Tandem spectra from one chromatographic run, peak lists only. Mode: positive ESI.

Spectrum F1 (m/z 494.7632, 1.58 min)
ions <- data.frame(Mz = c(184.073, 441.383, 435.153, 431.213),
  abundance = c(100.00, 41.29, 20.50, 20.42))

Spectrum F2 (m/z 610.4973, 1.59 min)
ions <- data.frame(Mz = c(575.468, 593.477, 557.461, 550.265, 494.245, 435.353, 279.229, 463.331, 496.345, 539.441),
  abundance = c(100.00, 47.36, 46.38, 34.06, 25.84, 19.80, 18.08, 11.54, 11.35, 10.83))

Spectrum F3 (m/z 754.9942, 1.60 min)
ions <- data.frame(Mz = c(518.321, 496.339, 754.991, 459.248, 184.072, 478.332, 104.107, 497.340),
  abundance = c(100.00, 83.79, 49.07, 18.58, 8.91, 7.40, 4.16, 3.13))

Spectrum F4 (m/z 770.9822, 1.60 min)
ions <- data.frame(Mz = c(496.338, 497.348, 184.072, 478.324, 104.109, 549.261, 550.260, 629.208, 522.796, 518.320),
  abundance = c(100.00, 48.85, 32.17, 28.36, 27.36, 17.73, 13.02, 10.12, 6.92, 6.89))

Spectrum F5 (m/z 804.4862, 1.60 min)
ions <- data.frame(Mz = c(804.489, 518.320, 496.341, 459.251, 774.454, 104.109, 774.504, 519.324, 519.343, 478.320),
  abundance = c(100.00, 31.76, 24.40, 22.17, 15.84, 15.04, 12.71, 9.01, 5.55, 3.99))

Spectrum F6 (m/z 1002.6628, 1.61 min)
ions <- data.frame(Mz = c(1002.656, 991.671, 496.342, 518.322, 754.995, 478.330, 459.246),
  abundance = c(100.00, 32.79, 9.79, 6.76, 1.21, 1.13, 1.11))

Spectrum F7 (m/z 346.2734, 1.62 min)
ions <- data.frame(Mz = c(346.277, 329.000, 98.984, 253.001, 174.991, 251.000, 176.987, 329.090, 329.264, 115.124),
  abundance = c(100.00, 55.13, 23.80, 16.33, 8.34, 7.97, 7.89, 3.36, 2.69, 2.39))

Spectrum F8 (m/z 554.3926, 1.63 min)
ions <- data.frame(Mz = c(496.340, 184.073, 554.395, 478.328),
  abundance = c(100.00, 13.70, 11.61, 7.40))

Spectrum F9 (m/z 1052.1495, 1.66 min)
ions <- data.frame(Mz = c(1052.155, 518.321, 496.341, 1013.672, 1022.131, 104.105, 1040.679, 1022.167, 1013.628, 762.962),
  abundance = c(100.00, 52.05, 27.17, 17.61, 15.16, 11.93, 8.74, 8.31, 5.93, 5.62))

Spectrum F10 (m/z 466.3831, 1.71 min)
ions <- data.frame(Mz = c(449.364, 413.344, 431.352, 389.342, 403.356, 395.334, 224.172, 163.145, 189.160, 100.111),
  abundance = c(100.00, 90.43, 85.16, 30.58, 24.91, 15.60, 14.05, 8.29, 7.61, 7.46))

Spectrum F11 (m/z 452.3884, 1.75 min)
ions <- data.frame(Mz = c(452.391, 389.334, 239.147, 435.168, 399.319, 435.344, 407.349, 435.359, 417.332, 279.225),
  abundance = c(100.00, 18.31, 15.92, 10.97, 9.42, 7.95, 5.13, 4.54, 3.70, 3.64))

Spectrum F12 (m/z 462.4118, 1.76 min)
ions <- data.frame(Mz = c(462.411, 100.113, 282.185, 445.189, 341.029, 281.183, 343.188, 427.323, 402.205, 445.176),
  abundance = c(100.00, 21.02, 13.61, 9.12, 8.29, 7.17, 6.65, 6.19, 5.34, 5.26))

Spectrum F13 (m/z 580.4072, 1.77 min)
ions <- data.frame(Mz = c(522.356, 580.407, 184.073, 504.343),
  abundance = c(100.00, 15.05, 11.47, 6.63))

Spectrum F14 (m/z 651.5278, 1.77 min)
ions <- data.frame(Mz = c(651.530, 59.063, 349.217, 634.363, 591.350, 184.066, 633.391, 595.230, 634.313, 523.337),
  abundance = c(100.00, 13.06, 9.76, 5.06, 3.91, 3.81, 3.03, 2.94, 2.02, 1.84))

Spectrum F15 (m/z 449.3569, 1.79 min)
ions <- data.frame(Mz = c(449.361, 431.353, 413.312, 277.207, 432.269, 59.061, 393.095, 161.129, 432.172, 403.360),
  abundance = c(100.00, 17.91, 14.03, 11.49, 10.75, 7.95, 6.84, 4.38, 3.59, 3.46))

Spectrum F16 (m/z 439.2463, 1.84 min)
ions <- data.frame(Mz = c(319.195, 439.248, 379.218, 207.102, 135.081),
  abundance = c(100.00, 32.81, 14.42, 3.40, 3.35))

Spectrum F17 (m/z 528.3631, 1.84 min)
ions <- data.frame(Mz = c(528.363, 469.293, 487.201, 339.290, 104.107, 425.265, 161.019, 329.212, 472.188, 498.782),
  abundance = c(100.00, 35.16, 11.25, 4.11, 3.64, 3.00, 2.41, 1.86, 1.26, 1.13))

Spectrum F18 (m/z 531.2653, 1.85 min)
ions <- data.frame(Mz = c(337.145, 119.088, 263.127, 471.216, 307.116, 133.066, 485.268, 397.213),
  abundance = c(100.00, 97.63, 33.14, 29.56, 23.86, 23.56, 20.00, 9.05))

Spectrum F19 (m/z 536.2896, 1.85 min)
ions <- data.frame(Mz = c(435.170, 229.003, 536.293, 491.233, 183.042, 379.109, 519.405, 417.168, 165.030, 519.265),
  abundance = c(100.00, 35.62, 30.00, 26.81, 13.96, 10.81, 9.47, 6.67, 6.22, 5.28))

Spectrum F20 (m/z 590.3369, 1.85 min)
ions <- data.frame(Mz = c(435.170, 590.335, 229.003, 491.235, 183.042, 379.106, 100.113),
  abundance = c(100.00, 78.17, 24.40, 22.49, 8.22, 7.24, 5.73))

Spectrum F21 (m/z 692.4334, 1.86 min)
ions <- data.frame(Mz = c(692.430, 552.327, 634.393, 100.113, 632.173, 632.396, 632.432, 552.302, 104.108, 523.376),
  abundance = c(100.00, 77.89, 68.38, 51.55, 31.21, 19.51, 19.51, 16.42, 16.40, 14.20))

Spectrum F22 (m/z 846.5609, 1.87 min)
ions <- data.frame(Mz = c(846.559, 544.339, 485.267, 463.220, 532.341, 415.215, 828.545, 566.322, 566.295, 829.359),
  abundance = c(100.00, 48.27, 11.26, 10.53, 5.41, 5.19, 4.87, 4.54, 3.79, 2.98))

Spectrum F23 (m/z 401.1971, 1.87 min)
ions <- data.frame(Mz = c(401.195, 319.186, 342.173, 341.091, 319.202),
  abundance = c(100.00, 3.48, 1.60, 1.20, 1.16))

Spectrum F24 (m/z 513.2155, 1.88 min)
ions <- data.frame(Mz = c(457.151, 513.216),
  abundance = c(100.00, 33.59))

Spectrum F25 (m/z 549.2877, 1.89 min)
ions <- data.frame(Mz = c(549.287, 532.277, 59.063, 184.073, 119.085, 490.243, 435.171, 104.109, 531.365, 120.088),
  abundance = c(100.00, 14.99, 12.98, 5.34, 3.43, 2.27, 1.99, 1.63, 1.60, 1.36))

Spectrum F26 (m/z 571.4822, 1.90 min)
ions <- data.frame(Mz = c(372.231, 371.227, 133.086, 554.436, 89.060, 177.112, 512.283, 134.089, 178.116, 221.138),
  abundance = c(100.00, 83.31, 33.36, 24.96, 18.10, 17.42, 9.09, 8.37, 6.54, 5.10))

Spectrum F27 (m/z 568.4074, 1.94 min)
ions <- data.frame(Mz = c(510.356, 568.409, 184.073, 492.345),
  abundance = c(100.00, 13.45, 11.82, 7.12))

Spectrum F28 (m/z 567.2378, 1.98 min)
ions <- data.frame(Mz = c(567.235, 466.180, 59.064, 522.242, 465.160, 526.229, 466.214, 259.014, 213.049, 165.030),
  abundance = c(100.00, 16.28, 15.89, 10.05, 6.64, 4.90, 4.28, 1.37, 1.28, 1.13))

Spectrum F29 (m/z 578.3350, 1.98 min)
ions <- data.frame(Mz = c(578.338, 533.283, 119.087, 120.089, 398.211, 399.208, 263.127, 88.114, 532.285, 264.131),
  abundance = c(100.00, 43.04, 10.87, 7.76, 6.95, 5.60, 4.01, 3.22, 3.07, 2.90))

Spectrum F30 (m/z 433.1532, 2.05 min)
ions <- data.frame(Mz = c(433.154, 377.090, 321.029, 335.174, 223.051, 279.113, 147.116, 244.998, 271.206, 215.144),
  abundance = c(100.00, 18.86, 11.25, 7.16, 6.52, 5.66, 5.22, 4.42, 3.88, 3.12))

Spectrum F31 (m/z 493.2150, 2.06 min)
ions <- data.frame(Mz = c(433.153, 377.090, 335.175, 321.026, 279.114, 223.049, 271.204, 215.141, 493.209),
  abundance = c(100.00, 33.23, 23.35, 19.03, 16.78, 12.46, 11.19, 7.29, 3.97))

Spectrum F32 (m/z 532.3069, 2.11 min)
ions <- data.frame(Mz = c(119.086, 120.089, 133.065, 473.263, 398.206, 412.184, 134.068, 263.128, 264.131, 397.203),
  abundance = c(100.00, 40.81, 19.18, 19.13, 16.67, 13.82, 7.23, 6.91, 6.75, 6.56))

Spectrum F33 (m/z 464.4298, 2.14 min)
ions <- data.frame(Mz = c(171.138, 292.300, 446.304, 310.311, 88.112, 464.431, 429.340, 447.347, 390.282, 447.230),
  abundance = c(100.00, 98.52, 66.80, 57.53, 27.18, 24.96, 21.81, 16.60, 16.17, 9.29))

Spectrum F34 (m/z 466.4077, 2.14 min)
ions <- data.frame(Mz = c(466.404, 431.350, 413.340, 403.358, 449.359, 389.337, 448.314, 239.149, 279.232, 385.343),
  abundance = c(100.00, 85.06, 54.69, 52.98, 51.07, 22.00, 18.35, 16.76, 9.78, 9.40))

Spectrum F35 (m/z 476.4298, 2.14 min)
ions <- data.frame(Mz = c(296.197, 295.196, 476.432, 356.219, 355.215, 100.113, 416.275, 416.245, 356.262),
  abundance = c(100.00, 43.99, 40.38, 34.08, 11.60, 10.26, 5.65, 3.88, 3.84))

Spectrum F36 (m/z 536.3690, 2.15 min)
ions <- data.frame(Mz = c(536.367, 184.071, 435.162, 519.406, 434.156, 518.363, 439.164, 104.108, 501.386, 379.092),
  abundance = c(100.00, 15.26, 7.09, 6.06, 4.73, 4.14, 3.09, 3.00, 2.88, 1.80))

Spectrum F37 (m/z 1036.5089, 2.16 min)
ions <- data.frame(Mz = c(531.274, 548.297, 1036.515, 397.201, 411.176, 119.086),
  abundance = c(100.00, 35.72, 34.74, 6.02, 4.12, 3.81))

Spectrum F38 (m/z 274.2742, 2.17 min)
ions <- data.frame(Mz = c(274.277, 173.128, 190.100, 239.127, 211.131, 257.238, 143.159, 215.138, 155.119, 239.155),
  abundance = c(100.00, 6.05, 3.58, 3.21, 3.02, 2.50, 2.48, 2.28, 1.94, 1.61))

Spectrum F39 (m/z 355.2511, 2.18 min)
ions <- data.frame(Mz = c(295.195),
  abundance = c(100.00))

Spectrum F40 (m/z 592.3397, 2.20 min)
ions <- data.frame(Mz = c(592.338, 557.459, 295.197, 575.473, 551.233, 551.426, 533.269, 560.399, 59.063, 532.338),
  abundance = c(100.00, 27.49, 15.01, 11.96, 10.10, 9.54, 7.73, 6.79, 5.64, 4.41))

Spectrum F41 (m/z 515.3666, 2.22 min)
ions <- data.frame(Mz = c(515.370, 265.173, 273.182, 247.166, 291.194, 455.319, 411.171, 323.230, 455.191, 416.212),
  abundance = c(100.00, 14.12, 11.25, 10.73, 6.78, 3.87, 3.83, 3.63, 3.62, 2.47))

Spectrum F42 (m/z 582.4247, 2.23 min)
ions <- data.frame(Mz = c(524.370, 184.073, 582.424, 506.359),
  abundance = c(100.00, 37.74, 20.26, 3.52))

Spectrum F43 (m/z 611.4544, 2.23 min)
ions <- data.frame(Mz = c(295.195, 551.438, 576.472, 594.480, 524.372, 558.462, 355.218, 184.074, 280.234, 279.234),
  abundance = c(100.00, 84.91, 35.77, 28.61, 25.71, 13.85, 11.15, 8.12, 7.82, 6.78))

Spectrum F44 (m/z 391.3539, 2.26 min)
ions <- data.frame(Mz = c(149.023, 391.356, 279.160, 167.036, 331.154, 59.063, 331.140, 113.132),
  abundance = c(100.00, 42.11, 10.33, 10.30, 9.89, 6.22, 4.57, 3.11))

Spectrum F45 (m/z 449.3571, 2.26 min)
ions <- data.frame(Mz = c(449.360, 431.351, 403.357, 346.306, 227.170, 431.369, 59.062, 413.334, 95.081),
  abundance = c(100.00, 14.86, 3.19, 2.96, 2.40, 2.20, 1.63, 1.62, 1.03))

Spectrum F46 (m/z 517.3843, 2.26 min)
ions <- data.frame(Mz = c(517.384, 461.183, 237.151, 405.122, 321.238, 350.185, 459.205, 303.234, 239.162, 293.213),
  abundance = c(100.00, 42.72, 16.36, 11.91, 7.78, 6.25, 5.73, 5.48, 5.39, 4.00))

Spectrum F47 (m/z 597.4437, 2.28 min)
ions <- data.frame(Mz = c(597.449, 524.371, 579.495, 561.487, 562.505, 537.282, 525.372, 184.073, 544.483, 579.425),
  abundance = c(100.00, 32.74, 17.55, 12.77, 4.79, 4.58, 4.32, 3.81, 2.83, 1.62))

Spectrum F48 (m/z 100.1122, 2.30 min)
ions <- data.frame(Mz = c(55.058, 100.114, 83.088, 53.043),
  abundance = c(100.00, 96.78, 80.71, 5.08))

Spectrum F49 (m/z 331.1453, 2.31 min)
ions <- data.frame(Mz = c(220.125, 331.143, 235.147, 98.983, 205.103, 223.145, 149.023, 236.117, 225.069, 251.145),
  abundance = c(100.00, 93.46, 68.60, 18.09, 14.76, 13.29, 11.82, 11.16, 9.84, 9.53))

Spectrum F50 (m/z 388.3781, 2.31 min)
ions <- data.frame(Mz = c(100.113, 388.378, 371.220, 371.306, 371.326, 129.057, 259.192, 89.055, 353.306, 241.172),
  abundance = c(100.00, 80.32, 22.22, 18.08, 14.47, 13.53, 13.12, 11.33, 10.58, 8.74))

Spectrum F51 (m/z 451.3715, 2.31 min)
ions <- data.frame(Mz = c(434.159, 415.346, 451.376, 433.362, 433.381, 391.356, 391.161, 392.282, 331.034),
  abundance = c(100.00, 63.82, 57.47, 20.74, 17.79, 11.27, 11.26, 5.64, 5.18))

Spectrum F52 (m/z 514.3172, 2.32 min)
ions <- data.frame(Mz = c(514.311, 100.114, 119.084, 415.208, 443.395, 135.079, 497.407, 100.123),
  abundance = c(100.00, 14.83, 12.26, 10.90, 9.01, 4.97, 2.39, 2.06))

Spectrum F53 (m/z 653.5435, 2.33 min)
ions <- data.frame(Mz = c(653.545, 59.064, 636.290, 524.384, 123.090, 525.378, 184.077, 580.235, 546.358, 525.359),
  abundance = c(100.00, 12.90, 5.72, 4.85, 3.54, 2.02, 1.44, 1.27, 1.24, 1.21))

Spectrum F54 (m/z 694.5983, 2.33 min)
ions <- data.frame(Mz = c(694.594, 579.531, 100.113, 634.422, 524.366, 634.455, 633.450, 554.350, 692.414, 634.471),
  abundance = c(100.00, 52.93, 21.74, 8.61, 6.06, 5.62, 4.84, 2.83, 2.53, 2.42))

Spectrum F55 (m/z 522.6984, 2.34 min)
ions <- data.frame(Mz = c(184.073, 504.422, 504.338, 504.362, 104.107, 505.438, 469.383, 86.099, 124.999, 486.419),
  abundance = c(100.00, 47.94, 34.24, 15.35, 13.94, 11.52, 11.10, 9.51, 7.64, 7.53))

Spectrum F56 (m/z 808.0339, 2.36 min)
ions <- data.frame(Mz = c(546.352, 487.281, 808.036, 547.359),
  abundance = c(100.00, 24.38, 20.47, 5.29))

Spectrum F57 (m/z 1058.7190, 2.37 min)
ions <- data.frame(Mz = c(1058.720, 1047.734, 524.375, 546.351, 487.278),
  abundance = c(100.00, 39.43, 11.65, 6.88, 1.75))

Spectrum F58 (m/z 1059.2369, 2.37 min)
ions <- data.frame(Mz = c(1059.222, 1048.737, 1047.734, 524.371, 546.354, 525.381, 547.351, 487.275, 506.361),
  abundance = c(100.00, 18.27, 17.71, 5.59, 3.57, 1.82, 1.33, 1.25, 0.60))

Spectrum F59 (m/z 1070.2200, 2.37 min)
ions <- data.frame(Mz = c(546.353, 1070.216, 547.360, 487.281, 805.027, 488.281),
  abundance = c(100.00, 90.21, 27.65, 22.54, 7.14, 3.25))

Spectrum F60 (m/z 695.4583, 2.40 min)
ions <- data.frame(Mz = c(554.334, 695.465, 104.108, 605.185, 580.539, 664.262, 562.320, 635.450, 554.840, 262.080),
  abundance = c(100.00, 36.50, 8.24, 7.72, 6.87, 5.51, 4.82, 4.64, 4.13, 4.07))

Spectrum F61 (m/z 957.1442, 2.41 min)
ions <- data.frame(Mz = c(957.145, 546.355, 816.013, 487.277, 104.108, 901.479, 562.318, 617.180, 901.442, 547.365),
  abundance = c(100.00, 41.46, 19.36, 8.22, 5.43, 2.45, 2.09, 2.00, 1.90, 1.54))

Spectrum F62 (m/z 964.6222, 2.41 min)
ions <- data.frame(Mz = c(823.506, 546.353, 964.628, 524.365, 487.281, 844.588, 682.254, 482.320, 483.337, 562.338),
  abundance = c(100.00, 78.66, 69.24, 18.43, 11.67, 9.08, 7.85, 5.80, 5.28, 3.42))

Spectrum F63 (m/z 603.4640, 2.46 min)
ions <- data.frame(Mz = c(321.210, 603.463, 434.151, 101.109),
  abundance = c(100.00, 96.00, 4.05, 3.47))

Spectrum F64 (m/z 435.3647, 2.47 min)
ions <- data.frame(Mz = c(399.332, 239.153, 418.157, 229.005, 352.190, 336.187, 133.084, 393.224, 417.336, 165.029),
  abundance = c(100.00, 91.07, 77.98, 64.90, 53.67, 39.31, 38.48, 28.35, 19.48, 18.36))

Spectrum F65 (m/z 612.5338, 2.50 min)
ions <- data.frame(Mz = c(577.482, 595.493, 279.231, 559.473, 435.347, 405.373, 315.253, 297.242, 391.357, 541.461),
  abundance = c(100.00, 65.53, 44.58, 39.01, 18.04, 14.83, 14.28, 12.52, 10.89, 5.53))

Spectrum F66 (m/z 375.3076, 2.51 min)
ions <- data.frame(Mz = c(357.300, 256.965, 292.115, 315.101, 315.228, 357.342),
  abundance = c(100.00, 16.96, 9.04, 7.04, 7.04, 5.00))

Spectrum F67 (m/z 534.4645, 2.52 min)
ions <- data.frame(Mz = c(534.471, 120.088, 119.084, 100.111, 264.133, 474.217, 397.049, 517.216, 263.113, 439.124),
  abundance = c(100.00, 23.94, 23.36, 17.65, 8.18, 7.83, 7.64, 7.63, 6.22, 6.03))

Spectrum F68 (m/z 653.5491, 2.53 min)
ions <- data.frame(Mz = c(637.305, 653.546, 581.242, 59.063, 525.180, 636.307, 184.071, 580.226, 636.275),
  abundance = c(100.00, 96.00, 50.10, 16.46, 11.07, 8.58, 7.38, 7.17, 3.75))

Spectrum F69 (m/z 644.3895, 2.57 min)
ions <- data.frame(Mz = c(644.386, 531.267, 545.301, 459.284, 119.084, 546.347, 584.295, 531.292, 545.274, 133.095),
  abundance = c(100.00, 26.91, 16.29, 15.71, 15.34, 13.97, 9.64, 6.15, 5.82, 5.75))

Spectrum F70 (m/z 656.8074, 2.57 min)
ions <- data.frame(Mz = c(639.311, 637.304, 581.242, 583.247, 656.808, 654.330, 582.246, 527.188, 525.180, 640.315),
  abundance = c(100.00, 94.87, 36.60, 36.11, 25.49, 12.34, 9.57, 8.89, 8.00, 5.04))

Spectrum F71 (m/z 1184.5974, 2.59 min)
ions <- data.frame(Mz = c(531.274, 1184.598, 548.299, 637.303, 397.201),
  abundance = c(100.00, 39.89, 12.35, 6.38, 5.21))

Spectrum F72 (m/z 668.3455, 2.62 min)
ions <- data.frame(Mz = c(637.308, 581.247, 654.330, 668.348, 525.175, 638.309),
  abundance = c(100.00, 42.68, 22.01, 13.77, 9.11, 3.08))

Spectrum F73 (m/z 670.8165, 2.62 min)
ions <- data.frame(Mz = c(659.288, 670.824, 637.315, 581.260),
  abundance = c(100.00, 30.93, 11.77, 4.50))

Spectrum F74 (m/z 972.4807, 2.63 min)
ions <- data.frame(Mz = c(637.306, 654.332, 972.481, 581.243),
  abundance = c(100.00, 30.79, 22.41, 16.44))

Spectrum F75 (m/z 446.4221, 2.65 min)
ions <- data.frame(Mz = c(446.420, 100.112, 429.245, 429.340, 83.090, 297.282, 363.174, 411.315, 100.136, 342.232),
  abundance = c(100.00, 52.00, 5.22, 3.80, 3.48, 3.29, 2.91, 2.79, 1.91, 1.70))

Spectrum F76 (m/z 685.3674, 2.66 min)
ions <- data.frame(Mz = c(685.369, 644.315, 640.313, 581.241, 583.249, 637.321, 625.311, 625.181, 570.396, 525.187),
  abundance = c(100.00, 30.18, 16.08, 10.41, 5.63, 4.89, 3.72, 2.85, 2.13, 1.93))

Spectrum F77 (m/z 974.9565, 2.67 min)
ions <- data.frame(Mz = c(637.300, 659.285, 974.959, 654.328, 660.317, 654.305, 581.235, 966.472, 639.315, 547.348),
  abundance = c(100.00, 85.40, 81.01, 14.99, 11.18, 10.56, 10.22, 9.37, 8.18, 6.27))

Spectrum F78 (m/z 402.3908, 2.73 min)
ions <- data.frame(Mz = c(402.396, 100.113, 367.362, 83.087, 88.114, 319.146, 385.269, 283.264, 256.998, 55.057),
  abundance = c(100.00, 99.12, 8.81, 8.68, 5.07, 4.32, 4.12, 4.07, 3.62, 3.47))

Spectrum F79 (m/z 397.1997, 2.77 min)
ions <- data.frame(Mz = c(397.205, 119.086, 133.065, 263.129, 135.074, 91.053, 107.082, 311.177, 277.076),
  abundance = c(100.00, 49.05, 34.08, 26.25, 10.45, 6.86, 4.96, 4.23, 3.99))

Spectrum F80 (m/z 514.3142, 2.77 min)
ions <- data.frame(Mz = c(514.315, 415.215, 100.112, 119.087, 455.266, 415.238),
  abundance = c(100.00, 27.95, 21.95, 13.40, 4.14, 1.32))

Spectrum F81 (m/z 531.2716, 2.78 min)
ions <- data.frame(Mz = c(531.275, 119.086, 133.065, 397.200, 263.128, 411.182, 307.120, 235.150, 243.103),
  abundance = c(100.00, 54.93, 10.88, 10.61, 7.97, 7.28, 4.47, 2.52, 2.04))

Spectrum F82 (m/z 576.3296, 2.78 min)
ions <- data.frame(Mz = c(531.275, 576.332, 119.086, 397.201, 263.129, 133.065, 411.181, 307.119),
  abundance = c(100.00, 53.52, 34.18, 12.90, 12.08, 7.87, 6.74, 4.28))

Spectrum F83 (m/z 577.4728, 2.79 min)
ions <- data.frame(Mz = c(532.279, 119.085, 398.206, 531.277, 120.089, 263.128, 264.130, 133.064, 559.474, 397.202),
  abundance = c(100.00, 21.75, 9.07, 8.80, 6.99, 5.54, 4.63, 4.59, 4.29, 4.28))

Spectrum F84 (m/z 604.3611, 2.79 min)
ions <- data.frame(Mz = c(604.365, 74.098, 531.284, 531.262, 544.390, 263.122, 119.090, 88.114, 546.371, 397.197),
  abundance = c(100.00, 25.81, 7.67, 7.42, 3.58, 2.98, 2.94, 2.30, 2.15, 1.22))

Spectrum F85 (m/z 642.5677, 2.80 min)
ions <- data.frame(Mz = c(642.566, 281.246, 317.268, 625.481, 263.238, 299.256, 522.391, 579.510, 245.226, 362.239),
  abundance = c(100.00, 17.66, 12.12, 6.10, 5.59, 5.36, 4.41, 3.74, 2.83, 2.05))

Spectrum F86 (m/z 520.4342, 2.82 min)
ions <- data.frame(Mz = c(503.409, 467.388, 485.404, 223.168, 279.233, 184.074, 502.331, 251.202, 391.286, 239.159),
  abundance = c(100.00, 24.14, 19.92, 13.80, 12.42, 12.16, 11.98, 10.34, 7.00, 6.02))

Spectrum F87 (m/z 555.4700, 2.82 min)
ions <- data.frame(Mz = c(555.467, 356.067, 372.101, 371.100, 59.063, 266.998, 355.075, 223.064, 224.067, 327.204),
  abundance = c(100.00, 36.61, 30.09, 19.91, 12.23, 9.70, 9.70, 7.69, 6.40, 5.65))

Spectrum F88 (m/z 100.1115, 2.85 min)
ions <- data.frame(Mz = c(55.057, 100.114, 83.087, 53.043),
  abundance = c(100.00, 93.99, 85.16, 3.45))

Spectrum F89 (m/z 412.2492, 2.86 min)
ions <- data.frame(Mz = c(100.113, 412.255, 88.114, 83.092, 395.356, 55.056),
  abundance = c(100.00, 44.29, 6.00, 5.83, 5.65, 4.74))

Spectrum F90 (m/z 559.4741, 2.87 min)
ions <- data.frame(Mz = c(559.470, 541.455, 542.269, 503.129, 503.168, 393.181, 147.112, 542.346, 523.438, 503.150),
  abundance = c(100.00, 15.09, 14.03, 9.94, 8.83, 8.26, 6.18, 5.39, 5.30, 5.19))

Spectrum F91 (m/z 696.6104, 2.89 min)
ions <- data.frame(Mz = c(696.613, 100.113, 636.460, 581.546, 281.247, 317.268, 184.072, 59.063, 635.443, 355.211),
  abundance = c(100.00, 15.27, 12.18, 6.91, 3.28, 2.49, 1.95, 1.76, 1.06, 1.05))

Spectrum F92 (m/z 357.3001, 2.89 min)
ions <- data.frame(Mz = c(339.296, 265.251, 296.954, 247.229, 247.243, 135.107, 121.102, 255.964, 227.124, 55.057),
  abundance = c(100.00, 76.67, 26.72, 18.29, 18.29, 18.03, 12.80, 12.41, 11.69, 11.51))

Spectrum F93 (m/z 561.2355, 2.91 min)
ions <- data.frame(Mz = c(561.240, 561.125, 561.486, 561.364, 561.335, 561.508),
  abundance = c(100.00, 34.72, 12.78, 3.83, 2.87, 0.96))

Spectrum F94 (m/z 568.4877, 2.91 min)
ions <- data.frame(Mz = c(533.461, 568.490, 551.465, 515.432, 497.443, 515.456, 417.374, 487.447, 458.148, 401.334),
  abundance = c(100.00, 56.59, 51.66, 25.37, 21.51, 21.11, 14.39, 13.94, 13.22, 9.73))

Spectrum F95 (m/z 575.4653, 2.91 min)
ions <- data.frame(Mz = c(433.155, 575.465, 335.178, 557.447, 377.081, 377.099, 539.446, 279.115, 557.468, 321.029),
  abundance = c(100.00, 61.04, 12.88, 12.82, 8.58, 7.42, 7.09, 6.62, 5.89, 4.50))

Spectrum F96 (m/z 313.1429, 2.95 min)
ions <- data.frame(Mz = c(149.023, 91.055, 313.141, 205.090, 121.026, 271.950, 65.044),
  abundance = c(100.00, 89.65, 58.74, 25.39, 8.07, 6.05, 3.94))

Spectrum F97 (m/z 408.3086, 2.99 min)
ions <- data.frame(Mz = c(408.308, 250.176, 221.176, 149.024, 391.280, 266.174, 406.284, 362.301, 206.149, 192.132),
  abundance = c(100.00, 82.37, 56.98, 32.59, 29.49, 28.49, 19.32, 17.36, 10.53, 9.42))

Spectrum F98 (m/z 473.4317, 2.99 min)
ions <- data.frame(Mz = c(88.114, 473.428, 88.077, 59.065, 413.260, 420.391, 390.221, 288.187),
  abundance = c(100.00, 84.28, 25.37, 22.78, 10.38, 5.58, 4.03, 3.46))

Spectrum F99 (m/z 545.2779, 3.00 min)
ions <- data.frame(Mz = c(435.169, 229.002, 545.277, 183.040, 379.106, 165.031),
  abundance = c(100.00, 39.89, 38.35, 16.91, 12.26, 4.05))

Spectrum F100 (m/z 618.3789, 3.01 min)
ions <- data.frame(Mz = c(88.113, 531.272, 119.087, 88.077, 573.320, 161.129, 397.205, 263.121, 411.180, 435.160),
  abundance = c(100.00, 72.39, 23.88, 22.37, 21.71, 13.11, 10.98, 10.40, 9.44, 8.96))

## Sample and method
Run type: pooled QC
Method: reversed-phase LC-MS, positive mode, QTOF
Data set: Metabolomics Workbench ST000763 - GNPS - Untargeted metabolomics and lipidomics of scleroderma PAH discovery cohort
